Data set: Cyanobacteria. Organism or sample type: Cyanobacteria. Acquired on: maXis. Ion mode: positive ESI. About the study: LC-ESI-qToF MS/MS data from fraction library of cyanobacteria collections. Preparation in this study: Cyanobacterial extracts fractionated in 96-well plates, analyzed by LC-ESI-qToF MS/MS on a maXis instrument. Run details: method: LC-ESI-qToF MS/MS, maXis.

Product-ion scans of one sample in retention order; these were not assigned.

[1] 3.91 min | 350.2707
| m/z | rel. int. |
|---|---|
| 350.266 | 999 |
| 285.203 | 77 |
| 332.194 | 75 |
| 174.148 | 72 |
| 207.096 | 71 |
| 119.084 | 64 |
| 249.146 | 63 |
| 331.189 | 63 |
| 143.085 | 58 |
| 171.116 | 58 |
| 105.070 | 57 |
| 208.132 | 56 |
| 165.051 | 53 |
| 155.087 | 53 |
| 300.185 | 52 |
| 256.105 | 51 |
| 149.096 | 48 |
| 247.133 | 48 |

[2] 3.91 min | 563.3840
| m/z | rel. int. |
|---|---|
| 561.354 | 999 |
| 561.252 | 752 |
| 304.186 | 637 |
| 487.262 | 560 |
| 323.118 | 538 |
| 258.135 | 505 |
| 281.133 | 445 |
| 561.303 | 423 |
| 285.202 | 406 |
| 537.327 | 401 |
| 384.245 | 379 |
| 225.143 | 368 |
| 226.111 | 362 |
| 291.154 | 362 |
| 161.102 | 351 |
| 177.087 | 351 |
| 332.143 | 351 |
| 299.179 | 335 |

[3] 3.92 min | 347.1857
| m/z | rel. int. |
|---|---|
| 345.163 | 999 |
| 345.211 | 657 |
| 303.164 | 493 |
| 131.086 | 486 |
| 135.082 | 480 |
| 261.190 | 473 |
| 299.121 | 467 |
| 189.082 | 447 |
| 328.150 | 434 |
| 105.066 | 407 |
| 183.118 | 407 |
| 303.139 | 407 |
| 313.186 | 407 |
| 337.163 | 401 |
| 275.229 | 394 |
| 331.183 | 394 |
| 234.162 | 388 |
| 269.159 | 388 |

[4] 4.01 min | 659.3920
| m/z | rel. int. |
|---|---|
| 333.202 | 999 |
| 269.106 | 716 |
| 367.178 | 552 |
| 657.367 | 545 |
| 267.088 | 524 |
| 255.088 | 515 |
| 285.101 | 503 |
| 249.075 | 447 |
| 349.169 | 440 |
| 251.096 | 428 |
| 331.159 | 372 |
| 334.205 | 325 |
| 288.119 | 274 |
| 237.079 | 262 |
| 348.185 | 262 |
| 127.036 | 239 |
| 353.162 | 234 |
| 303.118 | 222 |

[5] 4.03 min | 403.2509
| m/z | rel. int. |
|---|---|
| 403.246 | 999 |
| 401.229 | 213 |
| 109.102 | 164 |
| 257.192 | 122 |
| 143.084 | 111 |
| 375.228 | 111 |
| 305.207 | 101 |
| 351.212 | 100 |
| 401.184 | 98 |
| 385.244 | 93 |
| 197.151 | 90 |
| 185.093 | 89 |
| 332.858 | 87 |
| 328.293 | 85 |
| 400.241 | 83 |
| 193.001 | 82 |
| 367.171 | 82 |
| 155.131 | 80 |

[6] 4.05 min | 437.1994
| m/z | rel. int. |
|---|---|
| 435.271 | 999 |
| 435.300 | 656 |
| 317.180 | 467 |
| 418.265 | 443 |
| 357.200 | 437 |
| 151.110 | 414 |
| 434.287 | 414 |
| 367.172 | 408 |
| 221.155 | 396 |
| 379.252 | 384 |
| 388.200 | 384 |
| 435.221 | 372 |
| 214.258 | 355 |
| 325.227 | 349 |
| 245.122 | 343 |
| 281.168 | 343 |
| 147.119 | 337 |
| 402.194 | 337 |

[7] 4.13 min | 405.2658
| m/z | rel. int. |
|---|---|
| 403.242 | 999 |
| 322.132 | 169 |
| 375.143 | 159 |
| 269.109 | 145 |
| 275.210 | 141 |
| 388.231 | 133 |
| 264.208 | 123 |
| 299.131 | 121 |
| 396.288 | 121 |
| 148.100 | 117 |
| 222.150 | 115 |
| 131.079 | 113 |
| 268.059 | 113 |
| 163.072 | 107 |
| 177.088 | 104 |
| 227.217 | 104 |
| 234.173 | 104 |
| 159.113 | 102 |

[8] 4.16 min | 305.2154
| m/z | rel. int. |
|---|---|
| 303.192 | 999 |
| 194.117 | 147 |
| 277.219 | 131 |
| 288.195 | 119 |
| 237.143 | 116 |
| 202.044 | 114 |
| 183.113 | 113 |
| 137.058 | 106 |
| 127.114 | 101 |
| 148.096 | 101 |
| 251.183 | 101 |
| 289.213 | 99 |
| 105.075 | 98 |
| 111.056 | 98 |
| 247.152 | 94 |
| 121.102 | 93 |
| 131.100 | 93 |
| 128.066 | 91 |

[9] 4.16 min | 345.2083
| m/z | rel. int. |
|---|---|
| 345.205 | 999 |
| 325.207 | 204 |
| 159.118 | 200 |
| 267.153 | 177 |
| 138.059 | 169 |
| 325.254 | 161 |
| 159.075 | 159 |
| 343.214 | 159 |
| 183.115 | 143 |
| 265.172 | 141 |
| 325.297 | 135 |
| 106.032 | 128 |
| 143.083 | 128 |
| 184.171 | 124 |
| 117.069 | 122 |
| 193.123 | 122 |
| 343.184 | 122 |
| 105.065 | 118 |

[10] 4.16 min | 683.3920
| m/z | rel. int. |
|---|---|
| 357.202 | 999 |
| 683.386 | 512 |
| 335.221 | 503 |
| 333.201 | 306 |
| 371.178 | 256 |
| 359.225 | 251 |
| 680.470 | 247 |
| 437.189 | 233 |
| 681.387 | 213 |
| 187.150 | 208 |
| 287.113 | 206 |
| 375.190 | 197 |
| 347.222 | 194 |
| 153.091 | 185 |
| 391.177 | 185 |
| 679.462 | 185 |
| 358.205 | 183 |
| 382.214 | 183 |

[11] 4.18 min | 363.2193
| m/z | rel. int. |
|---|---|
| 361.234 | 999 |
| 287.161 | 664 |
| 345.202 | 600 |
| 315.190 | 596 |
| 143.084 | 441 |
| 317.169 | 416 |
| 199.146 | 373 |
| 325.211 | 364 |
| 167.103 | 339 |
| 155.086 | 334 |
| 286.308 | 334 |
| 329.172 | 296 |
| 361.159 | 291 |
| 335.230 | 279 |
| 147.090 | 274 |
| 164.115 | 274 |
| 305.127 | 270 |
| 263.171 | 253 |

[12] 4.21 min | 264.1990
| m/z | rel. int. |
|---|---|
| 264.195 | 999 |
| 142.085 | 119 |
| 191.106 | 73 |
| 165.126 | 73 |
| 147.119 | 58 |
| 262.181 | 57 |
| 249.183 | 55 |
| 107.083 | 53 |
| 145.101 | 51 |
| 143.087 | 46 |
| 179.142 | 45 |
| 109.098 | 43 |
| 149.093 | 38 |
| 135.074 | 36 |
| 135.116 | 35 |
| 105.072 | 34 |
| 115.053 | 32 |
| 157.102 | 32 |

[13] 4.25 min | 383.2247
| m/z | rel. int. |
|---|---|
| 381.259 | 999 |
| 381.196 | 464 |
| 369.241 | 402 |
| 105.069 | 358 |
| 352.299 | 339 |
| 287.144 | 315 |
| 379.791 | 306 |
| 319.236 | 301 |
| 381.231 | 301 |
| 285.147 | 268 |
| 171.090 | 263 |
| 324.781 | 263 |
| 285.702 | 258 |
| 151.114 | 253 |
| 203.200 | 253 |
| 347.234 | 253 |
| 348.328 | 253 |
| 380.279 | 249 |

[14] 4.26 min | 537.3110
| m/z | rel. int. |
|---|---|
| 534.347 | 999 |
| 535.316 | 668 |
| 242.283 | 503 |
| 286.174 | 472 |
| 534.405 | 435 |
| 400.252 | 423 |
| 521.344 | 398 |
| 380.361 | 386 |
| 507.176 | 374 |
| 237.114 | 368 |
| 222.128 | 361 |
| 258.126 | 361 |
| 341.181 | 355 |
| 105.071 | 343 |
| 155.151 | 343 |
| 196.116 | 343 |
| 171.111 | 337 |
| 314.166 | 337 |

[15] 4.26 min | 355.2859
| m/z | rel. int. |
|---|---|
| 331.299 | 999 |
| 353.265 | 558 |
| 332.305 | 488 |
| 261.222 | 479 |
| 313.293 | 469 |
| 212.197 | 413 |
| 133.101 | 390 |
| 209.152 | 367 |
| 295.279 | 339 |
| 165.088 | 330 |
| 213.204 | 321 |
| 278.211 | 321 |
| 163.112 | 311 |
| 337.175 | 306 |
| 181.118 | 297 |
| 319.240 | 283 |
| 195.111 | 279 |
| 274.233 | 274 |

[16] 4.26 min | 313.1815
| m/z | rel. int. |
|---|---|
| 311.166 | 999 |
| 149.133 | 771 |
| 311.191 | 749 |
| 235.135 | 564 |
| 225.043 | 535 |
| 293.208 | 535 |
| 277.212 | 471 |
| 136.077 | 414 |
| 223.062 | 407 |
| 133.108 | 400 |
| 152.060 | 400 |
| 213.126 | 400 |
| 225.133 | 400 |
| 97.078 | 371 |
| 183.019 | 371 |
| 237.235 | 364 |
| 243.142 | 364 |
| 143.079 | 357 |

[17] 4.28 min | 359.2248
| m/z | rel. int. |
|---|---|
| 359.220 | 999 |
| 357.205 | 263 |
| 339.140 | 91 |
| 145.098 | 75 |
| 212.201 | 64 |
| 129.070 | 58 |
| 105.070 | 50 |
| 133.099 | 43 |
| 187.105 | 36 |
| 341.242 | 34 |
| 141.065 | 33 |
| 93.067 | 31 |
| 91.055 | 29 |
| 167.934 | 29 |
| 322.273 | 29 |
| 254.113 | 29 |
| 177.093 | 28 |
| 180.104 | 28 |

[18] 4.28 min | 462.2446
| m/z | rel. int. |
|---|---|
| 460.251 | 999 |
| 202.045 | 932 |
| 442.302 | 733 |
| 371.179 | 721 |
| 149.064 | 688 |
| 427.223 | 666 |
| 198.047 | 655 |
| 137.043 | 644 |
| 460.312 | 644 |
| 349.168 | 633 |
| 152.114 | 611 |
| 135.109 | 588 |
| 146.090 | 588 |
| 203.120 | 588 |
| 299.191 | 588 |
| 105.070 | 577 |
| 275.256 | 577 |
| 100.076 | 555 |

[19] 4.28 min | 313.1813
| m/z | rel. int. |
|---|---|
| 313.177 | 999 |
| 311.152 | 175 |
| 293.210 | 174 |
| 311.180 | 146 |
| 119.080 | 137 |
| 161.093 | 137 |
| 147.117 | 135 |
| 277.214 | 119 |
| 211.135 | 106 |
| 226.177 | 105 |
| 113.151 | 100 |
| 112.094 | 97 |
| 279.228 | 97 |
| 95.089 | 95 |
| 266.291 | 93 |
| 160.157 | 90 |
| 197.111 | 88 |
| 211.033 | 85 |

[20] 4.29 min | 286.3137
| m/z | rel. int. |
|---|---|
| 119.082 | 999 |
| 269.188 | 721 |
| 284.287 | 600 |
| 268.297 | 573 |
| 145.098 | 565 |
| 268.121 | 565 |
| 241.126 | 556 |
| 143.003 | 547 |
| 106.088 | 539 |
| 149.122 | 513 |
| 247.115 | 513 |
| 284.180 | 513 |
| 236.093 | 504 |
| 146.109 | 486 |
| 121.109 | 469 |
| 227.100 | 469 |
| 139.155 | 460 |
| 284.317 | 460 |

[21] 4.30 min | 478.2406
| m/z | rel. int. |
|---|---|
| 478.234 | 999 |
| 476.285 | 15 |
| 476.236 | 11 |
| 443.328 | 7 |
| 217.081 | 7 |
| 442.291 | 7 |
| 447.241 | 6 |
| 425.302 | 6 |
| 475.788 | 6 |
| 263.726 | 5 |
| 388.278 | 5 |
| 295.295 | 5 |
| 109.101 | 5 |
| 475.354 | 5 |
| 280.198 | 5 |
| 460.343 | 5 |

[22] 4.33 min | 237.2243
| m/z | rel. int. |
|---|---|
| 237.221 | 999 |
| 219.208 | 561 |
| 123.116 | 182 |
| 153.093 | 126 |
| 235.135 | 116 |
| 121.065 | 104 |
| 185.076 | 96 |
| 235.209 | 96 |
| 97.104 | 93 |
| 166.074 | 91 |
| 109.120 | 89 |
| 136.131 | 89 |
| 111.117 | 88 |
| 235.168 | 85 |
| 138.137 | 83 |
| 177.162 | 83 |
| 120.092 | 81 |
| 131.084 | 81 |

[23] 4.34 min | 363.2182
| m/z | rel. int. |
|---|---|
| 363.213 | 999 |
| 361.232 | 448 |
| 286.307 | 119 |
| 287.315 | 72 |
| 361.188 | 72 |
| 315.193 | 47 |
| 171.116 | 45 |
| 179.103 | 45 |
| 277.188 | 45 |
| 218.000 | 44 |
| 198.119 | 43 |
| 171.142 | 43 |
| 137.096 | 42 |
| 145.065 | 42 |
| 91.056 | 41 |
| 159.085 | 41 |
| 211.111 | 40 |
| 215.179 | 40 |

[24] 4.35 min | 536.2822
| m/z | rel. int. |
|---|---|
| 242.285 | 999 |
| 534.344 | 628 |
| 243.289 | 583 |
| 528.516 | 462 |
| 533.408 | 446 |
| 534.296 | 446 |
| 308.239 | 439 |
| 155.094 | 424 |
| 209.135 | 424 |
| 390.249 | 424 |
| 161.094 | 416 |
| 231.071 | 409 |
| 126.074 | 401 |
| 353.207 | 401 |
| 311.157 | 393 |
| 169.042 | 386 |
| 223.036 | 386 |
| 285.003 | 386 |

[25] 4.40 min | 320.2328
| m/z | rel. int. |
|---|---|
| 303.229 | 999 |
| 301.209 | 758 |
| 121.096 | 749 |
| 243.130 | 663 |
| 173.137 | 586 |
| 282.127 | 517 |
| 318.209 | 508 |
| 233.160 | 448 |
| 160.147 | 430 |
| 115.028 | 422 |
| 223.855 | 422 |
| 318.246 | 422 |
| 171.116 | 413 |
| 254.195 | 405 |
| 133.103 | 379 |
| 192.167 | 379 |
| 242.278 | 379 |
| 263.238 | 379 |

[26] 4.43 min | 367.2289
| m/z | rel. int. |
|---|---|
| 291.191 | 999 |
| 349.212 | 934 |
| 181.119 | 887 |
| 287.312 | 785 |
| 289.182 | 785 |
| 364.281 | 785 |
| 365.263 | 607 |
| 286.310 | 569 |
| 303.273 | 551 |
| 191.084 | 532 |
| 216.128 | 532 |
| 111.085 | 523 |
| 131.077 | 514 |
| 350.210 | 514 |
| 130.067 | 485 |
| 182.172 | 485 |
| 197.129 | 485 |
| 227.127 | 485 |

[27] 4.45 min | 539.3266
| m/z | rel. int. |
|---|---|
| 536.272 | 999 |
| 537.278 | 533 |
| 242.285 | 396 |
| 537.376 | 144 |
| 135.115 | 135 |
| 321.237 | 124 |
| 385.670 | 117 |
| 521.439 | 117 |
| 283.127 | 104 |
| 466.265 | 104 |
| 340.079 | 102 |
| 134.053 | 100 |
| 295.240 | 100 |
| 243.143 | 99 |
| 383.189 | 99 |
| 202.126 | 97 |
| 163.109 | 95 |
| 527.382 | 95 |

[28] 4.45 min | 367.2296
| m/z | rel. int. |
|---|---|
| 349.208 | 999 |
| 365.272 | 555 |
| 365.206 | 500 |
| 147.106 | 328 |
| 286.308 | 328 |
| 289.173 | 310 |
| 277.115 | 296 |
| 338.228 | 291 |
| 364.210 | 291 |
| 143.086 | 268 |
| 236.141 | 268 |
| 223.096 | 264 |
| 292.195 | 259 |
| 340.115 | 259 |
| 351.225 | 259 |
| 179.103 | 254 |
| 209.132 | 254 |
| 252.193 | 254 |

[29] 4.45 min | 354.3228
| m/z | rel. int. |
|---|---|
| 325.175 | 999 |
| 354.318 | 859 |
| 331.299 | 673 |
| 317.207 | 637 |
| 332.303 | 573 |
| 313.291 | 525 |
| 349.317 | 410 |
| 263.236 | 398 |
| 197.137 | 342 |
| 264.242 | 342 |
| 245.229 | 318 |
| 149.132 | 299 |
| 261.187 | 295 |
| 314.297 | 295 |
| 231.104 | 287 |
| 352.289 | 255 |
| 145.104 | 247 |
| 326.182 | 243 |

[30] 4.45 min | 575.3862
| m/z | rel. int. |
|---|---|
| 421.209 | 999 |
| 297.162 | 987 |
| 573.333 | 889 |
| 405.208 | 853 |
| 502.756 | 792 |
| 145.104 | 768 |
| 301.217 | 768 |
| 320.230 | 755 |
| 117.082 | 731 |
| 517.361 | 718 |
| 561.351 | 718 |
| 133.099 | 706 |
| 296.153 | 706 |
| 181.099 | 682 |
| 351.221 | 670 |
| 458.330 | 670 |
| 572.329 | 658 |
| 317.221 | 646 |

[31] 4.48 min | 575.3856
| m/z | rel. int. |
|---|---|
| 242.284 | 999 |
| 573.332 | 900 |
| 243.288 | 740 |
| 573.836 | 664 |
| 277.170 | 656 |
| 572.367 | 610 |
| 573.454 | 549 |
| 334.223 | 526 |
| 279.194 | 519 |
| 325.175 | 503 |
| 200.156 | 496 |
| 229.093 | 488 |
| 262.116 | 465 |
| 305.311 | 450 |
| 347.051 | 450 |
| 443.229 | 442 |
| 556.432 | 442 |
| 154.169 | 435 |

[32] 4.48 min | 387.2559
| m/z | rel. int. |
|---|---|
| 385.237 | 999 |
| 133.063 | 400 |
| 368.278 | 220 |
| 385.297 | 202 |
| 173.098 | 199 |
| 329.207 | 184 |
| 105.071 | 178 |
| 313.224 | 178 |
| 165.073 | 175 |
| 190.128 | 169 |
| 171.105 | 166 |
| 195.094 | 166 |
| 108.091 | 163 |
| 203.089 | 163 |
| 304.237 | 160 |
| 345.699 | 157 |
| 117.090 | 153 |
| 350.366 | 153 |

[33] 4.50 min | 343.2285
| m/z | rel. int. |
|---|---|
| 341.207 | 999 |
| 325.216 | 486 |
| 277.178 | 234 |
| 328.285 | 210 |
| 323.206 | 191 |
| 337.211 | 164 |
| 323.265 | 163 |
| 313.163 | 157 |
| 305.153 | 152 |
| 281.142 | 142 |
| 263.129 | 131 |
| 205.136 | 126 |
| 300.288 | 124 |
| 182.148 | 110 |
| 147.027 | 107 |
| 149.098 | 105 |
| 138.070 | 101 |
| 197.126 | 100 |

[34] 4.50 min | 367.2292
| m/z | rel. int. |
|---|---|
| 365.266 | 999 |
| 349.213 | 433 |
| 350.203 | 219 |
| 347.258 | 176 |
| 364.299 | 157 |
| 286.306 | 150 |
| 287.305 | 146 |
| 151.117 | 142 |
| 365.317 | 136 |
| 242.109 | 134 |
| 289.156 | 134 |
| 165.088 | 127 |
| 365.196 | 125 |
| 163.074 | 123 |
| 196.130 | 113 |
| 364.258 | 113 |
| 189.118 | 111 |
| 270.148 | 111 |

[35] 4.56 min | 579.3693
| m/z | rel. int. |
|---|---|
| 279.192 | 999 |
| 301.174 | 859 |
| 321.239 | 507 |
| 280.195 | 252 |
| 322.242 | 166 |
| 302.176 | 100 |
| 577.365 | 79 |
| 319.220 | 78 |
| 449.246 | 65 |
| 256.294 | 62 |
| 307.195 | 57 |
| 320.230 | 50 |
| 223.135 | 48 |
| 539.267 | 47 |
| 277.208 | 46 |
| 321.289 | 43 |
| 305.144 | 41 |
| 447.265 | 41 |

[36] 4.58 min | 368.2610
| m/z | rel. int. |
|---|---|
| 366.273 | 999 |
| 365.269 | 576 |
| 301.170 | 423 |
| 174.147 | 417 |
| 349.282 | 417 |
| 349.231 | 368 |
| 240.980 | 351 |
| 180.117 | 329 |
| 266.253 | 313 |
| 165.098 | 307 |
| 195.122 | 302 |
| 283.151 | 302 |
| 142.124 | 296 |
| 365.134 | 296 |
| 95.087 | 291 |
| 146.097 | 291 |
| 327.339 | 291 |
| 240.181 | 285 |

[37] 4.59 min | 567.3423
| m/z | rel. int. |
|---|---|
| 297.114 | 999 |
| 565.334 | 623 |
| 329.139 | 544 |
| 535.307 | 483 |
| 279.104 | 452 |
| 233.099 | 321 |
| 298.120 | 321 |
| 536.307 | 318 |
| 207.173 | 289 |
| 245.135 | 280 |
| 151.017 | 277 |
| 330.147 | 258 |
| 311.127 | 251 |
| 331.141 | 248 |
| 564.302 | 248 |
| 537.464 | 242 |
| 231.083 | 232 |
| 237.115 | 219 |

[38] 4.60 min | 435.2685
| m/z | rel. int. |
|---|---|
| 230.056 | 999 |
| 177.052 | 701 |
| 213.029 | 555 |
| 433.286 | 403 |
| 187.030 | 353 |
| 432.293 | 312 |
| 197.157 | 289 |
| 370.279 | 280 |
| 194.079 | 270 |
| 195.078 | 270 |
| 152.009 | 266 |
| 306.167 | 257 |
| 187.082 | 252 |
| 305.156 | 252 |
| 224.120 | 243 |
| 331.309 | 243 |
| 411.484 | 243 |
| 201.004 | 234 |

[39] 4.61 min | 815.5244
| m/z | rel. int. |
|---|---|
| 815.512 | 999 |
| 813.499 | 91 |
| 441.233 | 90 |
| 812.477 | 65 |
| 522.171 | 64 |
| 185.039 | 58 |
| 522.553 | 55 |
| 687.346 | 55 |
| 435.255 | 54 |
| 516.316 | 52 |
| 694.159 | 52 |
| 137.099 | 51 |
| 490.154 | 50 |
| 507.719 | 50 |
| 527.227 | 50 |
| 640.270 | 50 |
| 515.315 | 49 |
| 657.418 | 49 |

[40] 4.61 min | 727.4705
| m/z | rel. int. |
|---|---|
| 435.262 | 999 |
| 301.168 | 828 |
| 279.188 | 731 |
| 473.213 | 642 |
| 302.179 | 609 |
| 725.455 | 576 |
| 344.269 | 552 |
| 109.101 | 511 |
| 256.303 | 495 |
| 469.270 | 495 |
| 189.160 | 471 |
| 221.153 | 471 |
| 255.116 | 471 |
| 249.168 | 463 |
| 237.072 | 455 |
| 476.233 | 455 |
| 121.102 | 447 |
| 289.172 | 447 |

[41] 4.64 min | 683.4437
| m/z | rel. int. |
|---|---|
| 425.257 | 999 |
| 301.174 | 904 |
| 426.259 | 691 |
| 427.239 | 563 |
| 597.329 | 530 |
| 425.201 | 473 |
| 497.308 | 450 |
| 681.401 | 440 |
| 302.179 | 402 |
| 495.296 | 355 |
| 681.480 | 350 |
| 466.322 | 341 |
| 117.069 | 322 |
| 681.440 | 312 |
| 361.227 | 308 |
| 500.809 | 284 |
| 663.391 | 274 |
| 105.069 | 270 |

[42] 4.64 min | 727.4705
| m/z | rel. int. |
|---|---|
| 279.190 | 999 |
| 725.517 | 868 |
| 469.326 | 831 |
| 411.237 | 766 |
| 230.052 | 635 |
| 475.220 | 625 |
| 474.237 | 607 |
| 725.386 | 598 |
| 374.192 | 579 |
| 602.336 | 560 |
| 303.141 | 551 |
| 641.356 | 532 |
| 105.071 | 523 |
| 395.184 | 495 |
| 681.430 | 495 |
| 165.165 | 485 |
| 153.051 | 476 |
| 406.195 | 476 |

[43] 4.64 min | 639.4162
| m/z | rel. int. |
|---|---|
| 639.408 | 999 |
| 279.192 | 31 |
| 553.298 | 23 |
| 529.836 | 21 |
| 479.372 | 20 |
| 285.242 | 20 |
| 382.288 | 19 |
| 497.304 | 19 |
| 637.364 | 19 |
| 302.168 | 19 |
| 230.110 | 16 |
| 554.309 | 15 |
| 422.244 | 14 |
| 374.700 | 14 |
| 149.064 | 13 |
| 215.098 | 13 |
| 362.185 | 13 |
| 582.374 | 13 |

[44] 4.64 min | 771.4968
| m/z | rel. int. |
|---|---|
| 490.233 | 999 |
| 491.234 | 623 |
| 769.377 | 478 |
| 379.192 | 439 |
| 769.492 | 434 |
| 492.225 | 415 |
| 262.103 | 314 |
| 285.237 | 309 |
| 707.359 | 309 |
| 293.206 | 294 |
| 493.221 | 290 |
| 399.218 | 280 |
| 515.325 | 280 |
| 768.440 | 275 |
| 179.066 | 265 |
| 506.186 | 261 |
| 767.706 | 261 |
| 250.099 | 256 |

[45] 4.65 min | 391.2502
| m/z | rel. int. |
|---|---|
| 279.190 | 999 |
| 388.305 | 490 |
| 389.303 | 379 |
| 389.272 | 300 |
| 317.208 | 278 |
| 370.294 | 275 |
| 137.044 | 243 |
| 223.061 | 234 |
| 329.142 | 234 |
| 331.664 | 183 |
| 342.664 | 183 |
| 138.140 | 177 |
| 175.023 | 177 |
| 299.058 | 177 |
| 266.140 | 174 |
| 389.147 | 174 |
| 152.021 | 164 |
| 155.087 | 164 |

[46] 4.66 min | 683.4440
| m/z | rel. int. |
|---|---|
| 681.387 | 999 |
| 301.174 | 786 |
| 681.425 | 703 |
| 423.189 | 666 |
| 426.259 | 657 |
| 488.736 | 546 |
| 375.193 | 536 |
| 391.209 | 536 |
| 424.246 | 536 |
| 597.326 | 536 |
| 244.042 | 527 |
| 352.232 | 518 |
| 425.270 | 518 |
| 161.100 | 509 |
| 333.202 | 509 |
| 360.240 | 509 |
| 245.132 | 500 |
| 346.177 | 500 |

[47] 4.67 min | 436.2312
| m/z | rel. int. |
|---|---|
| 373.180 | 999 |
| 420.266 | 920 |
| 335.207 | 840 |
| 230.055 | 704 |
| 233.129 | 658 |
| 403.148 | 624 |
| 190.092 | 613 |
| 290.160 | 613 |
| 391.292 | 613 |
| 161.092 | 602 |
| 149.066 | 590 |
| 187.026 | 590 |
| 357.202 | 579 |
| 236.148 | 568 |
| 388.192 | 568 |
| 151.092 | 545 |
| 263.132 | 545 |
| 266.165 | 545 |

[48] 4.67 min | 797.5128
| m/z | rel. int. |
|---|---|
| 797.504 | 999 |
| 469.279 | 177 |
| 351.215 | 78 |
| 470.280 | 59 |
| 795.490 | 50 |
| 569.292 | 43 |
| 543.256 | 39 |
| 301.173 | 37 |
| 285.239 | 35 |
| 361.212 | 35 |
| 447.295 | 34 |
| 459.269 | 34 |
| 541.252 | 32 |
| 570.313 | 32 |
| 594.865 | 31 |
| 234.142 | 30 |
| 123.044 | 30 |
| 339.202 | 28 |

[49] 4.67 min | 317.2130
| m/z | rel. int. |
|---|---|
| 315.183 | 999 |
| 175.014 | 711 |
| 201.137 | 663 |
| 197.132 | 615 |
| 156.037 | 567 |
| 171.111 | 528 |
| 233.187 | 509 |
| 205.025 | 490 |
| 239.090 | 480 |
| 257.193 | 480 |
| 315.695 | 480 |
| 131.085 | 471 |
| 240.983 | 471 |
| 159.113 | 461 |
| 251.195 | 442 |
| 218.206 | 432 |
| 173.014 | 423 |
| 275.196 | 423 |

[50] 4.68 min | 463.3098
| m/z | rel. int. |
|---|---|
| 337.163 | 999 |
| 225.074 | 714 |
| 430.297 | 650 |
| 127.034 | 643 |
| 377.195 | 635 |
| 431.299 | 563 |
| 215.086 | 547 |
| 186.086 | 539 |
| 306.171 | 476 |
| 175.149 | 468 |
| 460.326 | 468 |
| 163.117 | 428 |
| 225.104 | 428 |
| 290.245 | 420 |
| 421.222 | 412 |
| 442.743 | 412 |
| 161.062 | 389 |
| 130.033 | 381 |

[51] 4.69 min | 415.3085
| m/z | rel. int. |
|---|---|
| 381.251 | 999 |
| 264.198 | 500 |
| 236.197 | 425 |
| 413.285 | 417 |
| 382.265 | 393 |
| 157.075 | 323 |
| 383.263 | 323 |
| 400.224 | 314 |
| 130.065 | 307 |
| 412.337 | 271 |
| 408.738 | 228 |
| 171.067 | 224 |
| 175.087 | 216 |
| 218.194 | 212 |
| 223.914 | 208 |
| 362.283 | 208 |
| 151.110 | 204 |
| 396.304 | 204 |

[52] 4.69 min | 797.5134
| m/z | rel. int. |
|---|---|
| 795.474 | 999 |
| 469.276 | 728 |
| 423.242 | 567 |
| 390.241 | 548 |
| 313.271 | 528 |
| 470.283 | 496 |
| 795.414 | 464 |
| 571.285 | 451 |
| 794.488 | 393 |
| 552.806 | 380 |
| 205.179 | 367 |
| 677.184 | 367 |
| 405.261 | 361 |
| 617.119 | 361 |
| 763.399 | 361 |
| 471.280 | 354 |
| 279.043 | 342 |
| 579.351 | 342 |

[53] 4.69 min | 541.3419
| m/z | rel. int. |
|---|---|
| 538.329 | 999 |
| 303.228 | 773 |
| 368.125 | 749 |
| 393.287 | 725 |
| 152.141 | 713 |
| 539.409 | 713 |
| 535.287 | 666 |
| 154.077 | 630 |
| 196.210 | 630 |
| 351.709 | 606 |
| 160.116 | 594 |
| 347.263 | 583 |
| 214.100 | 571 |
| 236.169 | 571 |
| 296.901 | 571 |
| 378.729 | 571 |
| 134.981 | 559 |
| 177.111 | 547 |

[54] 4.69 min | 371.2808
| m/z | rel. int. |
|---|---|
| 371.276 | 999 |
| 301.173 | 114 |
| 369.239 | 96 |
| 270.309 | 74 |
| 293.208 | 53 |
| 313.161 | 53 |
| 142.076 | 44 |
| 278.136 | 42 |
| 284.180 | 42 |
| 174.139 | 41 |
| 319.220 | 41 |
| 369.712 | 40 |
| 147.117 | 40 |
| 353.238 | 40 |
| 301.136 | 37 |
| 350.199 | 37 |
| 195.077 | 36 |
| 295.216 | 36 |

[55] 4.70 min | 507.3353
| m/z | rel. int. |
|---|---|
| 507.329 | 999 |
| 275.204 | 108 |
| 293.211 | 70 |
| 505.286 | 67 |
| 195.133 | 64 |
| 249.132 | 62 |
| 163.071 | 60 |
| 171.108 | 54 |
| 256.271 | 53 |
| 317.171 | 53 |
| 235.097 | 52 |
| 189.086 | 51 |
| 342.336 | 51 |
| 189.171 | 50 |
| 325.172 | 50 |
| 482.320 | 50 |
| 331.157 | 49 |
| 358.200 | 49 |

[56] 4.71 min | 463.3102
| m/z | rel. int. |
|---|---|
| 430.296 | 999 |
| 156.076 | 576 |
| 461.332 | 423 |
| 461.283 | 390 |
| 224.122 | 379 |
| 251.126 | 329 |
| 309.267 | 324 |
| 167.112 | 297 |
| 431.303 | 297 |
| 229.162 | 286 |
| 288.207 | 280 |
| 337.180 | 280 |
| 143.067 | 275 |
| 323.698 | 275 |
| 408.287 | 275 |
| 309.164 | 264 |
| 311.701 | 264 |
| 314.169 | 264 |

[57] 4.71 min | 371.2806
| m/z | rel. int. |
|---|---|
| 371.276 | 999 |
| 369.240 | 122 |
| 164.077 | 93 |
| 267.163 | 93 |
| 143.082 | 78 |
| 304.154 | 78 |
| 324.229 | 74 |
| 105.065 | 73 |
| 142.088 | 73 |
| 145.103 | 73 |
| 353.256 | 73 |
| 134.109 | 71 |
| 190.089 | 70 |
| 354.334 | 70 |
| 113.127 | 68 |
| 190.166 | 68 |
| 351.292 | 68 |
| 299.152 | 65 |

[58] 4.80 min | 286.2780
| m/z | rel. int. |
|---|---|
| 284.328 | 999 |
| 269.246 | 649 |
| 284.294 | 512 |
| 235.239 | 365 |
| 243.179 | 340 |
| 248.252 | 304 |
| 206.092 | 299 |
| 220.940 | 274 |
| 116.070 | 269 |
| 123.116 | 254 |
| 193.125 | 254 |
| 135.125 | 249 |
| 189.136 | 249 |
| 210.115 | 249 |
| 217.102 | 249 |
| 145.103 | 243 |
| 264.143 | 238 |
| 93.069 | 233 |

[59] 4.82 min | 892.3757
| m/z | rel. int. |
|---|---|
| 889.524 | 999 |
| 890.527 | 681 |
| 889.856 | 218 |
| 539.209 | 207 |
| 454.171 | 174 |
| 155.068 | 161 |
| 573.179 | 160 |
| 491.262 | 147 |
| 453.171 | 146 |
| 471.179 | 144 |
| 888.577 | 143 |
| 617.385 | 128 |
| 385.149 | 121 |
| 639.378 | 121 |
| 451.176 | 113 |
| 890.851 | 111 |
| 367.138 | 105 |
| 711.275 | 105 |

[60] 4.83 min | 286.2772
| m/z | rel. int. |
|---|---|
| 269.247 | 999 |
| 284.232 | 692 |
| 123.113 | 684 |
| 269.199 | 507 |
| 185.136 | 446 |
| 251.148 | 431 |
| 174.092 | 400 |
| 268.297 | 400 |
| 191.175 | 392 |
| 205.131 | 384 |
| 233.087 | 384 |
| 124.117 | 376 |
| 133.103 | 376 |
| 273.153 | 376 |
| 151.075 | 369 |
| 202.888 | 369 |
| 238.168 | 369 |
| 235.127 | 361 |

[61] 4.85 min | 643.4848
| m/z | rel. int. |
|---|---|
| 641.404 | 999 |
| 640.409 | 891 |
| 371.159 | 380 |
| 313.163 | 344 |
| 372.163 | 296 |
| 413.188 | 292 |
| 479.372 | 288 |
| 623.421 | 268 |
| 639.400 | 264 |
| 481.411 | 260 |
| 328.208 | 252 |
| 285.245 | 248 |
| 554.338 | 236 |
| 414.213 | 228 |
| 582.350 | 224 |
| 204.080 | 220 |
| 206.124 | 220 |
| 482.427 | 220 |

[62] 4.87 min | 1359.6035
| m/z | rel. int. |
|---|---|
| 901.373 | 999 |
| 1255.553 | 958 |
| 739.321 | 864 |
| 902.377 | 864 |
| 653.280 | 851 |
| 1357.776 | 837 |
| 259.189 | 810 |
| 539.208 | 796 |
| 987.399 | 742 |
| 911.377 | 675 |
| 1166.525 | 648 |
| 816.327 | 635 |
| 893.459 | 635 |
| 1170.497 | 635 |
| 548.379 | 621 |
| 694.366 | 621 |
| 723.441 | 621 |
| 435.167 | 607 |

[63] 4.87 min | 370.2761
| m/z | rel. int. |
|---|---|
| 370.271 | 999 |
| 305.211 | 81 |
| 227.130 | 74 |
| 368.250 | 67 |
| 327.196 | 64 |
| 145.104 | 57 |
| 207.174 | 53 |
| 334.308 | 53 |
| 365.929 | 53 |
| 368.347 | 52 |
| 295.121 | 51 |
| 325.236 | 49 |
| 301.172 | 47 |
| 313.196 | 45 |
| 355.234 | 45 |
| 367.892 | 45 |
| 296.158 | 44 |
| 311.294 | 44 |

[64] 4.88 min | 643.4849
| m/z | rel. int. |
|---|---|
| 641.395 | 999 |
| 479.369 | 553 |
| 640.415 | 541 |
| 301.165 | 318 |
| 349.222 | 269 |
| 592.397 | 246 |
| 175.120 | 238 |
| 219.145 | 238 |
| 85.029 | 235 |
| 406.248 | 227 |
| 199.112 | 223 |
| 359.263 | 223 |
| 295.199 | 216 |
| 413.214 | 208 |
| 334.233 | 201 |
| 472.380 | 201 |
| 402.992 | 197 |
| 137.097 | 193 |

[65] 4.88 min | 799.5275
| m/z | rel. int. |
|---|---|
| 797.501 | 999 |
| 677.176 | 829 |
| 469.275 | 529 |
| 795.491 | 483 |
| 796.501 | 447 |
| 331.177 | 382 |
| 147.124 | 318 |
| 659.165 | 299 |
| 470.279 | 281 |
| 305.220 | 262 |
| 327.246 | 262 |
| 785.499 | 258 |
| 682.470 | 253 |
| 419.287 | 249 |
| 571.294 | 249 |
| 286.245 | 244 |
| 357.142 | 244 |
| 416.741 | 244 |

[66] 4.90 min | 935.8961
| m/z | rel. int. |
|---|---|
| 490.245 | 999 |
| 932.894 | 802 |
| 385.147 | 771 |
| 506.360 | 752 |
| 371.165 | 722 |
| 539.205 | 712 |
| 613.398 | 653 |
| 639.935 | 613 |
| 754.801 | 613 |
| 186.101 | 604 |
| 840.345 | 593 |
| 699.372 | 574 |
| 932.530 | 554 |
| 797.307 | 544 |
| 348.168 | 534 |
| 931.569 | 534 |
| 933.377 | 534 |
| 513.773 | 525 |

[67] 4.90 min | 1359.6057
| m/z | rel. int. |
|---|---|
| 279.193 | 999 |
| 1356.742 | 941 |
| 825.323 | 882 |
| 223.024 | 794 |
| 694.371 | 794 |
| 641.411 | 734 |
| 462.111 | 720 |
| 739.308 | 720 |
| 811.623 | 705 |
| 997.425 | 705 |
| 285.245 | 661 |
| 577.757 | 661 |
| 559.349 | 646 |
| 953.332 | 646 |
| 246.142 | 632 |
| 1070.325 | 632 |
| 155.104 | 617 |
| 327.159 | 617 |

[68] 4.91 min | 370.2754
| m/z | rel. int. |
|---|---|
| 368.263 | 999 |
| 350.341 | 935 |
| 159.117 | 839 |
| 208.199 | 733 |
| 345.208 | 712 |
| 339.217 | 680 |
| 254.204 | 659 |
| 301.173 | 638 |
| 184.168 | 595 |
| 301.128 | 584 |
| 367.257 | 563 |
| 299.140 | 553 |
| 199.152 | 542 |
| 237.032 | 542 |
| 265.218 | 521 |
| 330.230 | 521 |
| 137.050 | 510 |
| 137.122 | 510 |

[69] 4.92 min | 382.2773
| m/z | rel. int. |
|---|---|
| 382.272 | 999 |
| 333.242 | 24 |
| 380.200 | 18 |
| 270.313 | 15 |
| 175.144 | 14 |
| 255.211 | 14 |
| 151.068 | 13 |
| 341.681 | 13 |
| 149.010 | 12 |
| 217.111 | 12 |
| 257.234 | 12 |
| 143.089 | 12 |
| 341.225 | 12 |
| 319.224 | 11 |
| 327.693 | 11 |
| 181.096 | 11 |
| 338.931 | 11 |
| 380.332 | 11 |

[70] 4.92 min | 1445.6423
| m/z | rel. int. |
|---|---|
| 739.308 | 999 |
| 1085.472 | 878 |
| 567.242 | 848 |
| 1314.028 | 787 |
| 1008.033 | 772 |
| 177.098 | 757 |
| 653.277 | 757 |
| 957.393 | 757 |
| 1159.468 | 742 |
| 643.116 | 727 |
| 616.480 | 696 |
| 774.593 | 696 |
| 283.198 | 681 |
| 396.165 | 681 |
| 911.382 | 681 |
| 281.105 | 651 |
| 420.213 | 651 |
| 173.082 | 636 |

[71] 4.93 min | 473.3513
| m/z | rel. int. |
|---|---|
| 260.198 | 999 |
| 339.290 | 861 |
| 157.121 | 723 |
| 393.172 | 677 |
| 310.031 | 666 |
| 303.144 | 632 |
| 315.172 | 632 |
| 443.313 | 608 |
| 355.178 | 597 |
| 465.746 | 597 |
| 117.837 | 574 |
| 159.033 | 574 |
| 339.078 | 574 |
| 116.078 | 563 |
| 294.181 | 563 |
| 301.093 | 563 |
| 241.070 | 540 |
| 291.915 | 540 |

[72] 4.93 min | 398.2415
| m/z | rel. int. |
|---|---|
| 380.222 | 999 |
| 306.190 | 614 |
| 288.178 | 428 |
| 324.201 | 371 |
| 156.077 | 343 |
| 196.057 | 335 |
| 140.014 | 328 |
| 396.273 | 275 |
| 289.178 | 268 |
| 208.079 | 239 |
| 159.090 | 235 |
| 366.257 | 232 |
| 320.170 | 218 |
| 205.039 | 214 |
| 381.223 | 214 |
| 331.124 | 207 |
| 388.290 | 207 |
| 122.068 | 203 |

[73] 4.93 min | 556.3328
| m/z | rel. int. |
|---|---|
| 554.345 | 999 |
| 554.449 | 640 |
| 202.081 | 623 |
| 149.103 | 598 |
| 279.190 | 598 |
| 313.158 | 598 |
| 441.283 | 572 |
| 440.278 | 555 |
| 249.143 | 538 |
| 331.240 | 495 |
| 147.078 | 487 |
| 267.212 | 478 |
| 392.675 | 470 |
| 379.272 | 427 |
| 512.399 | 427 |
| 131.088 | 418 |
| 233.184 | 418 |
| 501.343 | 418 |

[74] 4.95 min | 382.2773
| m/z | rel. int. |
|---|---|
| 195.122 | 999 |
| 223.170 | 502 |
| 208.201 | 357 |
| 380.253 | 317 |
| 363.308 | 308 |
| 196.123 | 282 |
| 366.300 | 277 |
| 214.118 | 273 |
| 380.195 | 268 |
| 288.772 | 260 |
| 127.088 | 255 |
| 337.204 | 255 |
| 105.075 | 251 |
| 321.343 | 251 |
| 198.761 | 246 |
| 238.094 | 246 |
| 298.271 | 246 |
| 120.127 | 242 |
